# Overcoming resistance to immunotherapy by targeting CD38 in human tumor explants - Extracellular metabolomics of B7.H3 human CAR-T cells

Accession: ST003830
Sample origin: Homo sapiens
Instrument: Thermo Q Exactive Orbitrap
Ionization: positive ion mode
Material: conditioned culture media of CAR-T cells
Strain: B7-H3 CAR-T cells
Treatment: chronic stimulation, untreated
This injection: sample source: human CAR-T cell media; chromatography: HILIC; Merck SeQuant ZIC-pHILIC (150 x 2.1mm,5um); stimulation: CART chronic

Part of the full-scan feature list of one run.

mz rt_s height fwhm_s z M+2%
271.064 206 3.3e5 12 - -
430.099 206 3.0e5 9 - -
170.045 206 3.0e5 18 - -
268.118 206 3.0e5 21 - -
272.060 207 1.2e6 13 - -
326.125 207 1.1e6 9 - -
232.082 207 4.9e5 16 - -
245.150 207 2.9e5 44 - -
255.034 207 2.8e5 13 - -
325.129 207 2.7e5 8 - -
112.051 210 7.3e5 27 - -
160.133 210 4.7e5 16 - -
281.005 210 3.2e5 15 - -
403.137 210 2.8e5 22 - -
274.092 211 5.7e5 18 - -
130.050 211 4.4e5 27 - -
129.102 211 2.5e5 23 - -
200.038 211 2.4e5 22 - -
188.092 212 5.8e5 19 - -
149.071 212 5.6e5 20 - -
233.092 212 4.7e5 18 - -
184.133 212 3.8e5 18 - -
242.114 213 2.5e6 33 1 8
289.103 213 1.2e6 14 - -
167.082 213 1.1e6 19 - -
154.061 213 1.0e6 15 - -
111.055 213 7.7e5 63 - -
207.074 213 6.3e5 14 - -
286.104 213 6.0e5 15 1 -
201.087 213 3.8e5 14 - -
169.061 213 3.6e5 15 - -
206.066 213 2.3e5 23 - -
201.037 213 2.3e5 16 - -
186.076 214 2.4e6 16 1 -
137.046 214 2.3e6 15 1 -
109.076 214 1.9e6 14 1 -
142.086 214 5.7e5 18 - -
112.112 214 4.6e5 23 - -
151.098 214 3.6e5 27 - -
126.055 216 6.9e5 77 - -
128.954 216 5.7e5 39 - -
85.076 216 3.1e5 6 - -
227.055 216 3.0e5 21 - -
120.045 217 7.6e5 19 - -
195.077 217 7.3e5 20 - -
305.086 217 4.0e5 19 - -
135.063 217 3.3e5 5 - -
245.027 217 2.8e5 18 - -
233.077 217 2.7e5 14 - -
200.103 217 2.5e5 16 - -
187.060 218 2.7e6 14 1 -
245.066 218 1.1e6 14 - -
146.027 218 1.1e6 19 - -
214.071 218 8.2e5 19 - -
169.050 218 8.2e5 13 1 -
328.120 218 3.4e5 11 - -
103.050 218 2.8e5 13 - -
182.045 219 1.2e6 13 1 -
283.104 219 1.1e6 21 1 -
215.066 219 6.6e5 11 - -
95.060 219 6.4e5 15 - -
145.072 220 2.4e6 14 1 -
121.040 220 1.1e6 20 - -
138.019 220 6.6e5 12 - -
384.129 220 6.5e5 37 - -
73.040 220 4.1e5 15 - -
102.066 220 4.1e5 15 - -
170.067 220 3.8e5 20 - -
399.128 220 3.4e5 21 - -
193.097 220 2.5e5 20 - -
116.046 221 8.7e5 12 - -
118.123 221 8.4e5 19 - -
197.081 221 3.5e5 15 - -
248.058 221 3.0e5 13 - -
125.079 221 2.5e5 20 - -
215.054 223 3.6e5 15 - -
152.064 223 3.5e5 9 - -
233.158 224 2.7e6 23 - -
131.034 224 1.8e6 5 - -
273.059 224 1.1e6 16 - -
195.081 224 7.8e5 19 - -
118.065 224 7.2e5 17 - -
214.088 224 5.6e5 10 - -
376.142 224 4.4e5 25 - -
115.039 224 3.8e5 17 - -
106.065 224 3.8e5 16 - -
200.084 224 2.8e5 16 - -
346.145 225 1.4e6 10 - -
170.139 225 8.0e5 9 - -
247.144 225 3.4e5 19 - -
352.032 225 3.0e5 17 - -
150.113 226 1.7e6 20 1 8
171.078 226 1.4e6 15 - -
209.102 226 1.0e6 29 1 -
307.097 226 8.2e5 9 - -
215.103 226 7.5e5 24 - -
139.050 226 6.6e5 23 - -
170.096 226 5.4e5 9 - -
170.064 226 4.7e5 9 - -
170.104 226 4.5e5 7 - -
312.130 227 6.4e5 21 - -
170.056 227 4.8e5 14 - -
140.107 227 4.5e5 8 - -
127.050 228 2.2e6 7 - -
162.055 228 8.2e5 13 - -
122.060 228 3.8e5 19 - -
235.008 228 3.6e5 13 - -
113.023 228 3.3e5 15 - -
143.082 230 1.1e6 15 - -
131.034 231 2.8e6 10 1 -
170.024 231 6.7e5 9 - -
75.055 231 5.9e5 10 - -
124.039 232 1.6e6 24 - -
116.071 232 9.6e5 34 - -
196.064 232 8.5e5 22 - -
144.102 232 6.4e5 47 - -
202.217 232 5.7e5 145 - -
181.108 232 3.9e5 17 - -
96.044 232 3.9e5 15 - -
214.108 232 3.3e5 24 - -
234.134 233 1.0e6 40 1 -
231.084 233 2.5e5 21 - -
220.082 234 4.2e5 16 - -
140.071 235 3.4e5 12 - -
175.083 238 7.2e5 14 - -
213.087 238 4.7e5 21 - -
335.127 239 8.8e5 31 1 -
156.066 239 8.7e5 17 - -
357.088 239 6.0e5 36 - -
128.954 239 5.8e5 36 - -
206.081 239 3.3e5 13 - -
202.071 239 2.9e5 15 - -
103.050 239 2.7e5 13 - -
343.064 240 1.9e6 30 1 -
197.065 240 6.9e5 13 - -
98.071 240 6.5e5 14 - -
251.114 240 3.5e5 17 - -
279.059 240 3.1e5 22 - -
197.129 241 1.8e6 20 - -
402.127 241 5.2e5 31 - -
172.053 241 2.8e5 14 - -
381.154 242 1.4e6 73 - -
154.050 244 2.1e6 19 1 -
185.038 244 4.4e5 21 - -
291.116 244 2.3e5 41 - -
329.080 245 4.1e5 23 - -
276.196 245 2.5e5 39 - -
289.034 245 2.4e5 17 - -
257.077 246 1.6e6 29 - -
74.060 246 9.2e5 17 - -
490.176 246 7.5e5 39 1 -
335.123 246 6.6e5 33 - -
140.071 246 4.4e5 10 - -
190.071 246 3.3e5 20 - -
257.113 247 2.8e6 17 1 -
158.081 247 9.7e5 33 - -
232.082 247 9.1e5 16 - -
162.076 247 5.6e5 42 - -
338.342 247 4.1e5 38 - -
355.051 247 4.0e5 13 - -
173.137 247 3.4e5 48 - -
335.133 247 3.4e5 30 - -
267.123 247 2.5e5 34 - -
162.113 247 2.3e5 23 - -
191.111 247 2.3e5 49 - -
274.090 248 3.6e5 17 - -
320.097 248 2.4e5 29 - -
190.108 251 2.1e6 60 - -
228.087 251 1.0e6 35 - -
194.081 251 8.0e5 22 - -
140.071 251 4.3e5 14 - -
382.158 251 3.1e5 36 - -
161.056 251 2.8e5 15 - -
112.087 252 2.8e6 5 - -
258.108 252 2.3e6 17 1 -
137.082 252 2.0e6 5 - -
98.071 252 2.0e6 5 - -
73.076 252 1.9e6 5 - -
125.082 252 1.8e6 5 - -
140.082 252 1.6e6 5 - -
110.071 252 1.2e6 5 - -
122.071 252 1.2e6 5 - -
151.098 252 1.1e6 7 - -
179.093 252 1.1e6 5 - -
136.087 252 1.0e6 5 - -
163.098 252 8.7e5 6 - -
154.098 252 8.3e5 5 - -
149.082 252 8.1e5 5 - -
217.104 252 7.4e5 19 - -
152.082 252 7.4e5 5 - -
123.067 252 7.2e5 8 - -
101.071 252 6.8e5 5 - -
193.109 252 6.7e5 12 - -
97.076 252 6.6e5 5 - -
170.093 252 6.3e5 5 - -
257.128 252 5.9e5 37 - -
155.093 252 5.7e5 14 - -
128.082 252 5.6e5 41 - -
175.098 252 5.5e5 13 - -
147.088 252 5.4e5 15 - -
